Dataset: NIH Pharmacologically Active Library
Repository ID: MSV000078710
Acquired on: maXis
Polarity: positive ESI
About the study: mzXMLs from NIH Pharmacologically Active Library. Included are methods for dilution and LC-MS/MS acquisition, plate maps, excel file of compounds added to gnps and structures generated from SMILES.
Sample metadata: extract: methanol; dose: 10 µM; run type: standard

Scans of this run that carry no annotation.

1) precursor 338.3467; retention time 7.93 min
95.087 27; 102.091 17; 111.056 16; 114.095 20; 115.089 17
125.108 19; 149.126 16; 170.100 16; 170.186 17; 171.119 17
173.012 18; 184.112 16; 201.146 17; 218.842 17; 222.122 16
227.166 19; 256.261 100; 257.265 32; 285.751 18; 322.269 17
323.163 17; 326.148 19

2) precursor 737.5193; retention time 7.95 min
156.950 64; 158.969 78; 181.051 100; 196.005 55; 205.123 60
226.951 56; 228.154 57; 253.072 52; 282.956 69; 326.963 65
386.043 52; 424.787 62; 430.748 51; 433.250 58; 482.481 52
594.692 55; 604.366 53; 688.838 53; 735.471 65; 735.538 60
735.638 51; 735.962 56

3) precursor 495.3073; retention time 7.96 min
88.964 93; 128.079 70; 156.136 71; 158.964 82; 172.853 89
184.893 79; 203.177 98; 234.118 77; 267.797 77; 288.804 82
289.146 89; 290.783 89; 303.791 70; 307.798 89; 316.801 75
318.793 73; 319.186 82; 360.234 77; 382.730 100; 427.096 75
454.279 75; 479.247 77

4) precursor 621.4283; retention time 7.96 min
133.087 15; 147.087 13; 174.124 16; 184.982 14; 187.991 13
191.079 15; 240.952 13; 243.921 19; 311.784 14; 340.353 24
359.351 15; 363.839 15; 364.022 13; 437.274 15; 521.623 18
587.565 17; 618.168 14; 618.409 16; 619.400 29; 619.444 22
619.505 21; 621.424 100

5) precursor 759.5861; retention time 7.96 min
133.098 35; 139.083 35; 226.944 31; 231.164 32; 304.982 42
369.767 40; 420.956 33; 467.314 50; 468.093 30; 498.285 33
536.322 29; 549.347 29; 569.394 29; 585.766 33; 647.448 37
756.174 32; 756.547 29; 757.007 100; 757.485 49; 757.504 29
757.551 56; 758.027 86

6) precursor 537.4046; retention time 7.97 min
116.157 14; 125.136 12; 129.983 21; 175.108 10; 245.029 13
247.878 10; 256.258 10; 282.278 19; 321.816 10; 366.410 13
403.305 10; 416.160 12; 425.189 12; 493.923 10; 495.295 100
496.301 41; 496.381 10; 497.296 19; 497.320 11; 514.290 10
523.525 10; 535.325 12

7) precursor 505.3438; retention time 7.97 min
107.090 71; 149.024 85; 175.145 81; 184.888 81; 236.996 71
238.131 63; 249.146 83; 250.140 69; 280.734 75; 284.296 60
299.209 71; 320.122 65; 325.317 67; 361.194 60; 393.197 75
393.276 83; 461.832 62; 464.307 58; 472.249 69; 484.301 75
489.206 58; 503.352 100

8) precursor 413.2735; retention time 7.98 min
46.949 28; 87.008 24; 121.089 33; 171.009 48; 171.102 26
189.010 77; 190.022 26; 190.126 39; 220.098 35; 221.106 26
268.085 25; 286.260 28; 295.698 36; 301.139 100; 302.138 32
302.195 34; 303.144 28; 326.169 31; 356.144 35; 385.176 27
394.299 25; 411.299 28

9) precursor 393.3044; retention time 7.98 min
94.065 5; 108.075 3; 120.096 4; 121.030 13; 149.023 100
150.027 7; 151.027 12; 154.974 3; 159.100 5; 162.964 3
167.035 6; 171.107 4; 217.155 4; 235.128 4; 262.140 5
279.123 5; 281.181 5; 282.190 4; 308.200 4; 315.167 4
390.255 5; 391.217 4

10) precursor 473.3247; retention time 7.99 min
95.958 15; 131.083 16; 155.036 14; 171.117 13; 184.885 14
189.090 21; 239.140 15; 247.112 14; 248.886 13; 249.005 19
249.068 94; 250.072 30; 266.172 14; 274.813 16; 305.129 79
314.006 15; 315.182 13; 361.196 100; 362.199 42; 363.211 13
412.135 16; 417.267 13

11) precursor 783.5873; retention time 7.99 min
157.013 4; 175.124 4; 236.975 5; 271.124 5; 301.144 9
371.737 4; 379.746 5; 393.294 100; 394.302 29; 395.306 8
405.820 5; 413.264 54; 413.807 5; 414.259 13; 415.270 5
452.285 4; 495.292 6; 622.413 4; 684.595 4; 779.709 4
781.512 8; 781.535 5

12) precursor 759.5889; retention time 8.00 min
108.087 25; 175.034 29; 184.893 40; 205.109 26; 259.157 23
310.352 23; 337.813 23; 393.296 26; 409.005 28; 410.250 27
629.089 23; 641.444 28; 647.450 48; 648.441 26; 685.423 23
706.461 23; 756.519 39; 757.015 35; 757.424 26; 757.497 47
758.009 43; 759.578 100

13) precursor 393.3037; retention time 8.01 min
80.986 6; 95.110 6; 105.069 5; 120.079 6; 121.030 16
125.096 6; 140.914 6; 149.025 100; 150.027 11; 151.036 7
152.038 7; 184.883 5; 226.948 5; 226.972 7; 246.050 7
258.174 6; 275.213 6; 281.171 6; 301.079 5; 332.135 5
336.260 6; 379.316 7

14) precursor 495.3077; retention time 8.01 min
155.059 56; 158.957 64; 172.858 52; 188.104 66; 190.869 100
225.135 60; 226.187 75; 226.942 49; 254.897 52; 266.120 49
270.322 65; 307.805 60; 316.802 57; 318.803 57; 346.928 53
357.208 65; 409.183 62; 411.873 55; 422.347 58; 439.672 48
493.305 55; 493.317 55

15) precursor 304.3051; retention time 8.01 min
48.003 22; 90.880 23; 91.053 55; 129.996 25; 149.124 22
150.132 21; 155.081 50; 165.108 25; 169.028 22; 179.014 32
181.108 21; 184.110 34; 210.829 20; 211.990 21; 212.237 100
213.240 24; 217.076 21; 234.872 24; 241.213 23; 258.136 23
300.168 30; 302.195 22

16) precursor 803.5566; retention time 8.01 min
94.947 22; 103.077 22; 117.095 32; 171.006 33; 172.822 20
191.790 22; 226.954 33; 301.134 26; 341.018 20; 394.248 21
413.263 100; 414.085 23; 414.215 20; 414.258 44; 454.965 22
487.325 20; 489.023 26; 641.395 21; 670.463 25; 682.113 22
801.029 27; 801.625 22

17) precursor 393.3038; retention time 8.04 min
63.010 11; 75.001 11; 107.074 12; 121.062 10; 134.092 10
145.102 9; 149.023 100; 163.811 11; 170.990 12; 172.116 9
196.114 9; 199.102 11; 211.115 11; 211.136 11; 218.169 10
252.156 12; 271.174 10; 273.229 8; 312.324 9; 376.388 8
391.172 9; 391.285 15

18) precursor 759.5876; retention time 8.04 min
115.075 59; 117.094 62; 188.123 62; 214.140 59; 232.896 66
233.073 58; 390.197 63; 405.836 55; 415.946 81; 507.324 71
519.314 53; 520.526 55; 647.455 82; 648.420 55; 658.617 56
667.807 67; 699.975 60; 732.847 73; 734.972 60; 756.542 60
757.069 60; 757.505 100

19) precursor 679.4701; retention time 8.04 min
107.961 69; 201.172 63; 221.133 66; 223.124 56; 224.201 56
226.948 58; 398.159 63; 439.211 80; 449.104 68; 468.237 59
481.277 68; 482.470 62; 495.274 76; 512.258 58; 551.310 89
575.376 69; 592.405 73; 607.386 75; 612.897 72; 676.952 61
677.128 59; 677.462 100

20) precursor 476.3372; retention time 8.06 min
81.958 5; 116.042 5; 134.972 5; 141.011 12; 147.117 27
159.020 13; 168.113 5; 212.048 6; 215.765 5; 222.247 6
235.052 82; 236.055 16; 249.816 6; 257.931 6; 291.115 100
292.120 17; 293.100 6; 347.176 82; 348.182 30; 349.186 11
403.240 14; 404.233 9

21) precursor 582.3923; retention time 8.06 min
64.085 5; 69.882 5; 106.067 5; 107.067 5; 121.032 5
122.059 7; 122.097 100; 123.095 13; 124.088 56; 125.090 9
128.104 5; 135.113 6; 219.175 5; 310.840 5; 332.178 6
414.251 6; 481.277 10; 498.314 6; 539.841 5; 579.442 6
580.218 5; 582.398 13

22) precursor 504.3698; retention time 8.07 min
111.117 20; 147.114 14; 149.129 18; 159.022 14; 184.893 14
188.027 17; 189.162 13; 221.083 15; 231.880 15; 235.051 23
237.076 19; 251.010 13; 291.117 100; 292.122 14; 347.178 76
397.992 13; 465.310 14; 483.321 32; 484.167 14; 501.317 18
502.350 16; 502.820 15

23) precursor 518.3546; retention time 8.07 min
123.935 2; 126.089 2; 159.019 2; 160.986 2; 235.052 18
236.055 4; 236.883 2; 254.910 2; 256.855 2; 291.115 15
292.117 7; 303.040 2; 347.180 29; 348.182 6; 349.187 2
403.242 3; 445.194 2; 481.200 2; 481.283 100; 482.286 4
499.246 3; 515.366 3

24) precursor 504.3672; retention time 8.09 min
65.938 64; 71.935 88; 75.071 67; 109.099 63; 128.146 67
143.820 56; 154.902 68; 235.055 100; 258.138 56; 291.102 88
291.114 60; 293.120 69; 317.126 96; 321.127 56; 347.177 68
348.174 59; 355.217 60; 377.183 55; 391.254 56; 393.197 56
408.325 64; 501.376 60

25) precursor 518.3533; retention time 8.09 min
95.054 4; 107.969 4; 148.119 4; 164.864 4; 175.960 4
227.122 4; 235.053 19; 236.053 6; 290.318 5; 291.112 13
292.118 6; 293.116 4; 347.079 5; 347.175 37; 348.174 6
392.215 5; 403.242 6; 413.679 4; 481.282 100; 482.295 7
499.299 6; 515.355 5

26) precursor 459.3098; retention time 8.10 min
70.017 10; 122.094 10; 128.011 10; 132.074 10; 141.027 10
145.112 10; 154.074 11; 159.024 10; 164.180 10; 178.081 10
184.893 10; 192.927 11; 235.051 100; 235.094 10; 236.059 10
246.102 12; 251.142 10; 269.115 11; 291.115 44; 346.153 10
347.181 28; 457.325 10

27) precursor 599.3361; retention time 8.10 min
109.087 62; 139.123 51; 158.969 100; 182.143 55; 189.117 70
226.945 99; 236.996 54; 271.215 54; 280.151 93; 345.749 53
365.231 55; 386.145 55; 390.199 55; 404.121 51; 505.267 58
591.378 55; 596.409 51; 596.608 64; 596.748 78; 597.268 57
597.390 84; 597.504 64

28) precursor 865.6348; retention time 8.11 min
106.981 64; 129.826 44; 175.134 41; 190.898 46; 215.139 43
226.951 100; 306.845 52; 313.202 44; 337.092 44; 346.771 40
350.827 44; 377.190 41; 445.289 46; 467.323 40; 496.337 47
612.378 63; 676.960 49; 796.548 43; 837.425 47; 862.572 41
863.076 43; 863.619 52

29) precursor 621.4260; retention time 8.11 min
132.074 25; 139.072 23; 184.888 24; 201.073 28; 205.046 32
207.172 26; 225.045 24; 226.954 32; 258.999 28; 269.246 23
283.257 28; 303.185 24; 306.884 25; 308.004 23; 325.687 34
399.219 26; 447.282 25; 585.300 23; 617.931 25; 618.428 27
619.385 100; 619.424 35

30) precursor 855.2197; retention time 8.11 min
115.072 30; 117.090 40; 124.085 37; 171.109 40; 176.932 34
188.142 32; 225.057 29; 255.081 41; 269.870 36; 297.092 33
322.974 30; 357.067 51; 393.912 33; 429.090 38; 713.673 32
759.308 32; 760.032 38; 765.474 34; 852.064 36; 852.576 55
853.042 35; 853.596 100

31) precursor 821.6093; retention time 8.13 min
113.057 62; 133.084 80; 155.111 62; 208.135 87; 266.971 64
279.084 75; 299.058 100; 306.904 72; 307.107 59; 345.117 61
348.229 68; 437.270 72; 457.297 62; 508.700 61; 584.881 72
641.439 72; 706.476 68; 712.185 67; 761.493 65; 807.438 67
819.555 70; 819.605 72

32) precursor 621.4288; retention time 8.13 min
107.969 52; 113.136 51; 115.077 48; 124.085 52; 135.115 54
184.888 45; 213.115 50; 217.009 55; 217.193 54; 255.937 69
341.364 70; 389.245 46; 411.149 54; 436.272 52; 457.493 45
514.711 45; 545.315 55; 565.351 54; 618.464 74; 619.298 65
619.384 100; 619.852 45

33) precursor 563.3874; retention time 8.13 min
132.101 30; 158.964 28; 164.037 25; 175.137 34; 184.904 24
197.099 27; 226.127 34; 240.949 24; 249.146 33; 257.209 34
263.161 29; 268.078 30; 282.277 26; 292.078 31; 301.133 29
317.911 35; 366.171 25; 385.176 29; 516.821 27; 525.404 28
560.411 29; 561.378 100

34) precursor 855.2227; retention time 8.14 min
117.092 52; 156.094 39; 233.168 44; 249.099 36; 252.870 41
265.967 36; 270.983 47; 286.850 37; 518.266 39; 529.380 41
532.678 42; 582.419 50; 626.366 39; 649.514 36; 651.605 37
656.532 51; 816.546 39; 851.554 43; 852.545 44; 853.338 37
853.564 68; 853.602 100

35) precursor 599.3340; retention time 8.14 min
102.095 100; 112.117 68; 129.047 62; 129.994 66; 151.971 69
225.107 59; 275.873 61; 283.257 77; 285.200 66; 288.139 70
297.906 52; 374.347 56; 385.183 52; 401.229 54; 448.761 62
485.301 55; 559.507 76; 594.344 62; 597.327 62; 597.370 52
597.465 61; 599.333 59

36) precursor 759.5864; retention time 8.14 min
94.065 74; 209.139 99; 252.838 76; 265.961 65; 266.974 75
417.774 82; 441.760 71; 475.291 72; 534.337 60; 535.308 100
617.931 60; 622.392 62; 640.411 69; 669.369 63; 693.522 81
719.405 62; 747.187 60; 750.335 68; 756.804 60; 757.504 60
757.691 66; 758.022 72

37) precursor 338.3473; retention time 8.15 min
93.070 32; 106.991 33; 111.083 37; 113.865 30; 115.096 34
135.117 36; 139.115 41; 140.048 30; 149.136 100; 153.122 36
156.143 29; 157.075 40; 170.155 32; 191.173 36; 197.121 33
238.158 33; 245.122 30; 254.179 34; 256.268 66; 257.272 39
265.267 32; 296.331 30

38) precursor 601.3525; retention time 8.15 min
123.118 64; 133.084 56; 158.969 52; 174.137 54; 184.891 47
252.876 49; 258.900 46; 265.957 49; 290.129 49; 292.867 43
331.811 47; 393.209 46; 476.302 67; 484.363 57; 507.157 44
517.369 46; 552.543 44; 559.394 52; 598.409 100; 598.874 53
599.334 56; 599.537 75

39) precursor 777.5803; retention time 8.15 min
121.099 64; 139.083 95; 139.107 64; 165.079 68; 200.945 64
217.114 73; 243.949 81; 255.170 82; 341.025 74; 355.067 71
402.784 82; 405.342 73; 479.796 71; 523.722 77; 533.680 100
563.391 66; 577.310 68; 610.046 87; 621.394 69; 671.152 81
764.153 77; 776.005 71

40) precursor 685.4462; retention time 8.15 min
133.084 62; 158.959 51; 199.133 52; 202.090 62; 214.130 52
226.946 100; 232.090 60; 247.136 60; 286.998 54; 330.211 70
361.030 51; 399.219 68; 417.249 51; 430.339 64; 495.034 57
541.386 54; 561.854 68; 590.352 57; 621.414 54; 628.280 56
681.909 73; 683.427 73

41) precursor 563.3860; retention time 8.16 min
108.083 20; 121.110 18; 123.121 22; 174.072 22; 183.144 18
186.880 20; 194.190 20; 225.063 26; 282.278 18; 305.957 26
385.226 20; 414.238 18; 449.242 19; 454.212 21; 489.752 19
544.377 30; 560.399 21; 560.459 18; 560.671 21; 560.836 19
561.378 41; 563.380 100

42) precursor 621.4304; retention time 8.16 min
173.036 58; 180.166 56; 196.058 53; 197.978 64; 284.280 63
285.123 59; 286.802 59; 305.191 65; 311.295 54; 317.163 60
334.816 59; 350.227 64; 352.790 65; 401.277 51; 447.278 63
497.460 53; 526.974 57; 565.710 53; 604.073 64; 618.494 70
619.408 100; 619.907 62

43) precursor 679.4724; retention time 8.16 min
97.067 21; 100.114 25; 109.098 23; 123.112 33; 128.110 24
153.126 34; 157.145 21; 165.158 21; 181.191 25; 184.155 21
195.178 32; 199.189 22; 214.145 22; 254.239 38; 303.311 31
304.301 22; 321.318 31; 338.343 60; 339.343 100; 512.275 24
551.333 29; 677.466 50

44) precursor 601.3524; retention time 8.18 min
98.989 85; 135.115 59; 153.084 58; 155.038 67; 186.915 59
211.109 61; 233.050 70; 265.139 67; 267.153 62; 268.188 71
283.193 58; 301.154 59; 334.098 62; 462.563 77; 501.262 77
525.339 86; 542.780 82; 583.466 58; 599.294 73; 599.333 100
599.512 68; 599.794 91

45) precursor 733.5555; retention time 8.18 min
117.086 71; 158.966 100; 176.967 71; 227.124 76; 228.184 81
304.972 77; 312.322 69; 315.336 87; 320.845 84; 370.804 94
394.199 73; 394.409 76; 626.609 69; 640.445 73; 678.913 90
703.225 76; 728.492 73; 730.418 71; 730.622 69; 731.272 69
731.486 77; 731.837 94

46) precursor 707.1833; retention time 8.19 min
108.089 64; 167.056 46; 184.887 51; 226.040 47; 226.956 64
231.004 46; 246.195 51; 269.000 60; 301.054 47; 320.332 62
341.013 47; 355.053 50; 356.063 73; 357.054 55; 362.022 55
370.237 46; 374.296 74; 490.104 46; 531.336 51; 689.308 55
704.413 66; 705.467 100

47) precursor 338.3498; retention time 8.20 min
91.055 23; 93.070 31; 95.086 52; 97.064 34; 97.103 59
100.075 57; 107.085 87; 109.101 44; 111.080 70; 111.117 30
114.091 49; 121.100 100; 125.096 37; 128.107 45; 135.117 94
139.113 38; 142.124 37; 149.131 49; 153.125 27; 156.138 23
163.147 28; 296.331 38

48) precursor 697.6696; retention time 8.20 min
97.069 6; 117.088 7; 144.099 6; 150.058 8; 210.265 7
213.132 6; 214.124 7; 223.061 10; 224.000 6; 306.127 7
317.996 7; 355.075 13; 357.158 7; 359.024 10; 360.321 100
360.376 6; 360.861 9; 361.326 53; 362.339 10; 438.781 6
645.420 6; 654.931 8

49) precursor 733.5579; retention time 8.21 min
146.920 88; 184.888 87; 224.137 76; 226.950 70; 231.058 83
235.063 73; 240.918 76; 255.227 75; 268.169 66; 305.212 71
332.950 80; 342.231 75; 389.146 75; 389.244 66; 425.829 68
488.330 68; 509.292 68; 573.385 76; 599.365 100; 693.589 78
730.814 68; 731.570 68

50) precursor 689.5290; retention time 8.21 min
108.056 67; 147.125 74; 158.963 65; 175.094 70; 205.111 70
273.175 59; 291.703 64; 372.162 59; 399.329 77; 525.279 80
529.860 91; 542.362 68; 547.873 59; 605.429 61; 615.849 76
628.473 100; 685.514 64; 686.395 73; 686.442 92; 687.402 70
687.474 68; 687.624 67

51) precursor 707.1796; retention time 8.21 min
125.107 48; 142.123 60; 147.065 46; 150.039 52; 164.159 56
165.086 48; 172.994 46; 213.109 54; 258.858 49; 281.052 51
283.063 55; 286.994 53; 301.068 47; 304.968 46; 324.981 48
346.019 48; 355.067 100; 357.069 87; 374.323 49; 656.868 57
670.671 53; 705.467 85

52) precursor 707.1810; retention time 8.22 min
107.969 46; 122.094 50; 227.052 62; 266.026 44; 283.040 46
285.022 75; 293.873 53; 355.071 100; 357.073 85; 358.085 46
360.031 57; 381.793 47; 395.264 45; 431.081 56; 433.090 48
499.411 62; 551.337 51; 574.202 46; 628.125 51; 678.784 46
703.665 46; 705.481 67

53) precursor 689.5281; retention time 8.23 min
129.988 66; 202.110 64; 208.894 82; 223.067 63; 226.124 59
257.234 55; 285.009 62; 289.103 62; 298.188 75; 356.054 62
441.254 53; 517.333 56; 552.880 60; 612.418 55; 623.406 60
645.493 67; 684.151 60; 685.439 100; 686.416 84; 686.438 82
686.455 70; 687.411 78

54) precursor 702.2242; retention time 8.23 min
122.096 32; 148.072 36; 162.012 31; 202.772 31; 223.064 52
225.042 100; 226.945 41; 248.217 30; 256.265 31; 285.014 56
287.133 35; 299.062 97; 355.011 31; 355.071 74; 355.299 36
356.060 65; 359.037 57; 371.104 32; 429.135 45; 438.262 37
536.428 31; 584.352 32

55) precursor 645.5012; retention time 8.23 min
216.915 63; 309.217 61; 321.948 84; 356.242 64; 358.322 67
359.899 72; 373.231 60; 421.316 67; 432.311 58; 448.947 60
471.225 67; 526.298 81; 559.399 61; 562.359 64; 567.639 66
571.415 60; 603.403 58; 625.420 61; 632.753 70; 641.938 81
643.576 100; 643.766 61

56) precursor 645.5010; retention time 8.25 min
101.056 10; 107.969 9; 115.075 12; 124.114 12; 129.990 11
175.045 10; 184.893 11; 256.256 14; 272.171 10; 311.936 9
393.186 10; 518.095 9; 562.323 10; 603.427 19; 604.422 9
611.926 11; 620.706 14; 625.058 10; 642.247 11; 642.407 10
643.372 13; 645.491 100

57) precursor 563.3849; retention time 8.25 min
135.122 18; 158.957 15; 163.147 16; 174.001 15; 175.135 15
190.047 15; 215.113 21; 217.129 21; 224.043 16; 225.150 22
225.891 15; 228.131 15; 265.193 16; 325.167 20; 397.142 15
462.877 16; 479.170 18; 543.436 20; 560.403 21; 560.653 17
561.415 23; 563.379 100

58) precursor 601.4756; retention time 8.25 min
95.087 57; 123.110 44; 129.986 57; 137.131 44; 142.159 100
185.894 44; 192.179 55; 198.090 46; 226.948 56; 227.164 54
263.287 43; 284.972 47; 341.209 58; 399.860 58; 429.222 46
474.368 49; 487.914 42; 488.288 42; 598.910 54; 599.444 51
599.515 71; 599.870 62

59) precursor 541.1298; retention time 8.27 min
97.067 23; 105.067 23; 119.080 24; 147.067 18; 148.085 23
149.046 19; 150.068 18; 151.049 19; 225.032 18; 242.912 20
260.256 24; 287.146 19; 299.068 23; 301.054 78; 325.982 19
328.979 20; 329.264 19; 347.168 22; 415.722 23; 455.345 19
539.309 33; 541.122 100

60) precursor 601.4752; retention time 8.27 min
98.982 62; 100.106 66; 139.074 55; 158.965 57; 175.132 65
204.112 68; 207.203 55; 272.124 69; 327.043 56; 328.161 88
329.246 55; 331.155 53; 347.150 53; 389.225 56; 503.439 61
515.221 53; 545.883 65; 553.634 56; 598.875 57; 599.326 100
599.403 60; 599.966 55

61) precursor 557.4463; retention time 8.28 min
164.035 43; 177.152 36; 181.124 52; 184.885 42; 197.983 38
294.788 40; 301.203 36; 337.257 38; 379.320 46; 383.241 38
480.224 48; 511.298 38; 519.318 45; 522.261 43; 538.509 39
540.257 37; 548.341 38; 550.613 41; 554.884 93; 555.355 100
555.448 53; 555.842 44

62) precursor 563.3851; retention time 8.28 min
95.083 70; 132.081 67; 148.857 59; 158.956 62; 175.169 70
184.883 75; 192.137 62; 205.106 72; 225.102 70; 226.956 100
228.955 61; 282.287 72; 296.153 83; 352.327 66; 369.090 61
406.830 67; 417.286 94; 447.287 67; 494.787 67; 502.832 61
561.384 91; 561.481 88

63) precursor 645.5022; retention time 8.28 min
150.129 17; 155.024 22; 161.011 27; 201.121 19; 222.087 22
270.187 19; 295.188 17; 308.231 17; 310.191 22; 362.759 17
371.181 17; 377.867 21; 418.429 19; 475.291 16; 496.373 17
554.252 17; 568.868 21; 621.906 21; 642.413 18; 642.930 31
643.916 20; 645.493 100
